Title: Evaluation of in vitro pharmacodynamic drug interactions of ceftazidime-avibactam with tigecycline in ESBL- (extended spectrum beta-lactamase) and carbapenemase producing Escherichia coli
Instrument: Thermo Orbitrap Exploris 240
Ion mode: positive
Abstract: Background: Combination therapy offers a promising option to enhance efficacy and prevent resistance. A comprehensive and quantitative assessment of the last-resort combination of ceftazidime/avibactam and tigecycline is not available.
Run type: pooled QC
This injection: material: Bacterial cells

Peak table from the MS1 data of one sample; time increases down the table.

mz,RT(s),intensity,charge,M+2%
724.3837,414,7.2e5,-,-
86.0948,414,7.1e5,-,-
746.4275,414,7.1e5,-,-
561.2906,414,6.4e5,-,-
318.1443,415,5.0e6,1,-
572.3278,415,3.1e6,1,-
312.1662,415,1.1e6,-,-
517.2972,415,9.9e5,-,-
598.3188,415,7.1e5,-,-
247.1284,415,6.7e5,-,-
299.2325,415,5.1e5,-,-
458.1915,416,2.8e6,1,-
700.3860,416,1.1e6,-,-
592.3542,416,6.9e5,-,-
148.0603,416,6.7e5,-,-
631.3647,416,6.0e5,-,-
305.1128,416,5.0e5,-,-
116.0536,417,3.3e6,-,-
116.0883,417,2.7e6,-,-
739.3835,417,1.2e6,1,-
271.1285,417,1.1e6,-,-
399.2346,417,1.0e6,-,-
515.2818,417,9.0e5,-,-
380.1788,418,4.9e6,1,-
715.3855,418,4.3e6,1,-
116.0873,418,3.2e6,-,-
396.1526,418,1.8e6,-,-
570.3118,418,1.7e6,1,-
744.4119,418,1.1e6,1,-
737.3675,418,8.6e5,-,-
116.0800,418,7.6e5,-,-
425.1792,418,6.0e5,-,-
636.3255,418,5.8e5,-,-
359.1936,418,5.5e5,-,-
629.3495,418,5.1e5,-,-
346.1967,419,2.6e6,1,-
240.1340,420,1.5e6,-,-
442.1967,420,1.4e6,-,-
120.0653,420,6.4e5,-,-
218.1172,420,5.7e5,-,-
503.2702,420,5.5e5,-,-
275.1234,421,2.1e6,-,-
366.1767,421,1.7e6,1,-
195.0874,421,1.6e6,-,-
469.2037,421,6.3e5,-,-
451.2180,422,1.0e6,-,-
513.2370,422,6.8e5,1,-
400.2186,423,2.1e6,1,76
495.2443,423,1.7e6,1,-
409.2052,423,1.6e6,-,-
491.2526,423,1.0e6,1,-
177.1020,423,6.7e5,-,-
281.1604,424,2.9e6,1,-
187.1075,424,2.7e6,1,-
509.2601,424,1.0e6,1,-
245.1493,424,7.0e5,-,-
301.1189,424,6.0e5,-,-
229.1425,424,5.8e5,-,-
229.1181,424,5.2e5,-,-
378.1690,425,3.3e6,1,-
267.1336,425,1.4e6,1,-
599.3388,425,1.3e6,1,-
246.1446,425,1.3e6,-,-
374.1918,425,5.0e5,-,-
382.1969,426,3.5e6,1,-
507.2442,426,1.3e6,-,-
217.1180,426,1.2e6,-,-
90.0548,426,1.2e6,-,-
317.1814,426,6.2e5,-,-
446.1891,426,5.0e5,-,-
310.1757,427,5.9e5,-,-
104.0527,428,1.9e6,-,-
417.1798,428,9.1e5,1,-
302.1819,428,8.6e5,1,-
431.2496,428,5.9e5,-,-
477.2369,429,1.1e6,1,-
173.0918,429,1.0e6,-,-
470.2606,429,9.1e5,1,-
566.2924,429,9.0e5,1,-
334.1968,429,6.5e5,-,-
496.2871,430,1.7e6,1,-
358.1605,430,1.6e6,1,-
371.2285,430,1.4e6,-,-
357.2128,430,1.4e6,-,-
230.0922,430,1.0e6,-,-
489.2547,430,9.0e5,-,-
463.2158,431,1.4e6,1,-
313.1213,431,1.4e6,1,-
356.1449,431,7.6e5,-,-
513.2813,432,3.5e6,1,5
143.1177,432,2.8e6,-,-
171.1126,433,1.2e6,-,-
523.2391,433,1.0e6,-,-
321.1682,433,7.8e5,-,-
70.0638,434,3.3e6,-,-
280.1311,435,2.1e6,-,-
301.1153,435,1.2e6,-,-
622.3075,435,7.3e5,1,-
69.7839,435,7.3e5,-,-
665.3493,435,5.8e5,1,-
